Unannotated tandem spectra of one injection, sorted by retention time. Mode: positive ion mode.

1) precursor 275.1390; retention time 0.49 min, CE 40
- 62.3605/198
- 218.8673/646
- 218.8943/360
- 241.5773/204
- 275.1396/1000

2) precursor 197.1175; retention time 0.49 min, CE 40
- 84.1079/372
- 91.0544/428
- 95.0491/561
- 95.0855/368
- 107.0861/440
- 137.0600/1000
- 139.8380/382
- 179.1074/424
- 197.1161/771

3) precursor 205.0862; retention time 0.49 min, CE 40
- 58.0659/1000
- 81.0339/37
- 85.0290/29
- 99.0443/37
- 108.0810/34
- 121.0650/30
- 146.0597/53
- 149.0229/36
- 159.0808/37
- 160.0753/39

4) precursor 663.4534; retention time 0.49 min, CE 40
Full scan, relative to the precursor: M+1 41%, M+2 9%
- 68.0962/220
- 86.9732/253
- 228.9658/286
- 300.9584/1000
- 300.9933/309

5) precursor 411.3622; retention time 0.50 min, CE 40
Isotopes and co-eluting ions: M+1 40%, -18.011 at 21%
- 58.7599/233
- 124.0456/215
- 221.5155/1000
- 271.1906/243
- 411.3672/444

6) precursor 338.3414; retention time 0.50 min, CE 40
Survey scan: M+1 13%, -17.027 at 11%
- 69.0706/1000
- 83.0858/789
- 104.9114/625
- 107.0858/656
- 126.9314/695
- 338.3464/844

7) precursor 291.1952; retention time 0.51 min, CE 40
- 180.8881/219
- 208.8832/581
- 226.8935/328
- 236.8776/405
- 250.8927/1000
- 253.8804/275
- 254.8882/220
- 263.9117/295
- 268.9041/696
- 281.9237/288

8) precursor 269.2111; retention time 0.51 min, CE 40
- 84.9599/1000
- 131.0848/735
- 182.0723/612
- 190.8730/907

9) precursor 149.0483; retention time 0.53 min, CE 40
- 51.8160/66
- 84.9602/1000
- 91.0313/85
- 135.0931/85

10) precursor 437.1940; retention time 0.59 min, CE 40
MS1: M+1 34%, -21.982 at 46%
- 80.9217/28
- 194.0442/26
- 197.9192/28
- 214.1124/29
- 214.1547/143
- 214.1971/105
- 214.2351/31
- 300.9745/48
- 312.1956/31
- 437.1898/1000

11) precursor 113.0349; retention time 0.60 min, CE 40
- 57.0340/499
- 58.0787/501
- 81.8848/516
- 85.0654/628
- 88.0300/431
- 99.0039/1000

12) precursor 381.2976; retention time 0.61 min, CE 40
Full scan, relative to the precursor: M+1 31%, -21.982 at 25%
- 51.9409/62
- 52.9949/70
- 67.0552/65
- 84.9601/120
- 147.1161/69
- 227.2514/65
- 300.9451/136
- 381.3011/1000

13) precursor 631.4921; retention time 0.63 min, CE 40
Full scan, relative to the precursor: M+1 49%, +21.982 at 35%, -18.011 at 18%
- 300.9535/176
- 399.9104/64
- 474.7471/66
- 506.9216/61
- 631.4894/1000

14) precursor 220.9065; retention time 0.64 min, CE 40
- 58.0658/1000
- 74.0607/49
- 104.1074/32
- 148.0757/72
- 160.0759/71
- 174.9008/42
- 192.9110/36
- 202.8957/39
- 215.2342/28
- 220.9063/75

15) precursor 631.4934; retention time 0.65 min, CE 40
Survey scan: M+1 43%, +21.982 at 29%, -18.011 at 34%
- 185.0856/54
- 214.9508/687
- 300.9582/183
- 631.4905/1000

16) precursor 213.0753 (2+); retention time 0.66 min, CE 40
- 55.9351/168
- 109.0651/150
- 139.0389/141
- 154.0623/1000
- 181.0496/992
- 183.9122/364
- 201.9225/199
- 203.9389/116
- 213.0754/247
- 219.7085/120

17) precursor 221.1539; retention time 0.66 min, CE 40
- 58.0658/1000
- 74.0605/44
- 104.1074/35
- 146.0599/27
- 148.0754/68
- 156.8902/24
- 160.0756/69
- 174.9003/36
- 192.9106/38
- 202.8956/36

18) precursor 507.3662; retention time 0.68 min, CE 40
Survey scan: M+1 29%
- 62.3775/169
- 71.2683/106
- 79.3885/103
- 100.2281/101
- 108.5246/88
- 216.6711/842
- 300.9740/196
- 323.5806/128
- 352.9676/114
- 507.3692/1000

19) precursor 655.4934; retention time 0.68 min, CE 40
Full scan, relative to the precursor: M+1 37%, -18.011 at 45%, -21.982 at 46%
- 59.0437/75
- 67.0443/77
- 213.2673/263
- 239.2241/83
- 300.9750/384
- 655.4891/1000

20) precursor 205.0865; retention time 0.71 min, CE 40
- 58.0658/1000
- 84.9603/22
- 108.0810/34
- 145.9666/37
- 146.0599/41
- 159.0801/32
- 163.9768/23
- 177.9566/53
- 190.9971/47
- 191.9721/50

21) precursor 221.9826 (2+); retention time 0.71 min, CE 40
- 58.0659/1000
- 59.0691/296
- 90.9480/206
- 105.9350/207
- 149.9607/192
- 161.9608/176
- 163.9768/166
- 175.9765/219
- 192.9643/208
- 219.3778/186

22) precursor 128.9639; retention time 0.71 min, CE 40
- 50.5098/486
- 62.4472/1000
- 64.6898/532
- 70.9425/467
- 75.8628/503

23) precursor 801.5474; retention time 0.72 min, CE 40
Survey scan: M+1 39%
- 67.0549/178
- 184.0735/169
- 270.7592/150
- 275.3377/181
- 300.9437/304
- 300.9924/194
- 306.3163/157
- 521.3069/178
- 580.5521/166
- 801.5441/1000

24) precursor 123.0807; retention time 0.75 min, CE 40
- 60.9388/1000
- 90.9039/529
- 93.9360/720
- 94.9443/708
- 95.0495/561

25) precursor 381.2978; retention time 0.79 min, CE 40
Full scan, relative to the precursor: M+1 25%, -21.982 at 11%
- 51.0366/70
- 51.9408/76
- 84.9599/114
- 115.9744/84
- 218.8743/493
- 283.3021/90
- 300.9714/139
- 311.3429/90
- 336.8038/91
- 381.3002/1000

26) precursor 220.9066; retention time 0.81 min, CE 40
- 58.0658/1000
- 74.0607/35
- 104.1073/31
- 148.0759/65
- 156.8903/32
- 160.0756/68
- 174.9003/44
- 192.9116/44
- 202.8951/40
- 220.9058/93

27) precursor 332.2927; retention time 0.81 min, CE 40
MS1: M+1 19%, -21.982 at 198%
- 50.0693/140
- 54.0639/141
- 84.9602/145
- 119.1298/147
- 300.9549/286
- 313.8429/207
- 332.2928/1000

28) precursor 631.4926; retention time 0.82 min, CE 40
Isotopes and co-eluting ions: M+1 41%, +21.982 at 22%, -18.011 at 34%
- 197.0080/87
- 300.9494/329
- 411.7332/90
- 578.3063/88
- 631.4893/1000

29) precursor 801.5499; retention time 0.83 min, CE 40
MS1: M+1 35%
- 176.8193/136
- 184.0732/175
- 300.9420/386
- 300.9824/516
- 314.1776/153
- 369.3064/190
- 661.2866/159
- 710.5518/231
- 726.6124/162
- 801.5501/1000

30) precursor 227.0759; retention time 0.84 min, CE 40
- 55.9351/298
- 130.9818/149
- 144.9975/118
- 183.9121/1000
- 185.0290/112
- 201.9228/510
- 203.9386/101
- 209.9274/89
- 213.9230/129
- 219.9331/132

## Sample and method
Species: Triticum aestivum
Acquired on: Thermo Q Exactive HF-X Orbitrap
Material: grain
Strain: Zhoumai 22
Extract: 80% methanol
Method: positive polarity, C18
Sample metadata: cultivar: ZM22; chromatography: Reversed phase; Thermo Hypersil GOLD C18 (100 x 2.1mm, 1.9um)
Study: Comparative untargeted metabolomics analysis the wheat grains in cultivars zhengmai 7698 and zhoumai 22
